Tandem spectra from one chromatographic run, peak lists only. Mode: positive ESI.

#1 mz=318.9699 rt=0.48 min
m/z 80.949[99]; 82.946[16]; 138.906[26]; 164.930[4]; 198.915[1]; 200.860[3]; 203.053[100].

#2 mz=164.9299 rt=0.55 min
m/z 62.982[28]; 104.993[12]; 163.117[1]; 164.930[100].

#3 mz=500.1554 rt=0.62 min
m/z 57.007[6]; 160.064[7]; 181.810[8]; 182.886[7]; 185.863[8]; 200.070[13]; 202.087[17]; 248.261[6]; 322.106[9]; 350.100[7]; 380.112[11]; 410.123[13]; 500.155[100].

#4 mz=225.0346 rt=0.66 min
m/z 104.993[100]; 106.884[7]; 116.993[19]; 164.930[24].

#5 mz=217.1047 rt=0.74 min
m/z 61.985[5]; 80.949[89]; 90.977[23]; 178.223[5]; 217.104[100].

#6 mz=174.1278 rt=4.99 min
m/z 56.358[5]; 61.593[6]; 66.503[7]; 84.947[6]; 85.644[8]; 102.624[6]; 108.660[6]; 128.537[6]; 132.081[11]; 174.128[100].

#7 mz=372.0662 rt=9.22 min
m/z 59.999[6]; 70.995[5]; 98.985[100]; 157.809[6]; 174.991[29]; 213.856[6]; 251.001[21]; 327.008[24]; 342.029[7].

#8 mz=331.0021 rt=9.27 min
m/z 85.045[4]; 98.985[100]; 174.992[11]; 176.990[21]; 210.929[6]; 252.998[7].

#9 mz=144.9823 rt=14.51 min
m/z 62.930[20]; 72.045[3]; 86.061[2]; 86.097[1]; 100.076[19]; 103.956[3]; 111.097[1]; 121.966[100]; 144.982[2].

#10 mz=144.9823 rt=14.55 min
m/z 62.930[19]; 72.045[2]; 80.940[1]; 86.097[2]; 100.076[20]; 103.956[3]; 117.139[2]; 121.966[100]; 144.982[3].

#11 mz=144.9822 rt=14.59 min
m/z 62.930[21]; 72.045[8]; 72.082[2]; 80.940[1]; 86.097[3]; 100.076[50]; 103.956[4]; 117.139[5]; 121.966[100]; 144.982[3].

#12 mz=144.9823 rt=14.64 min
m/z 62.930[22]; 72.045[4]; 80.940[1]; 86.097[2]; 100.076[29]; 103.956[4]; 117.139[4]; 121.966[100]; 131.962[1]; 144.982[3].

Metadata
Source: Pueraria montana var. lobata
MS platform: orbitrap Q-Exactive focus
Sample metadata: treatment: no jejunum exposure; time: 0 min; material: extract stock solution in buffer
Project: 2107 absorption Pueraria montana lobata
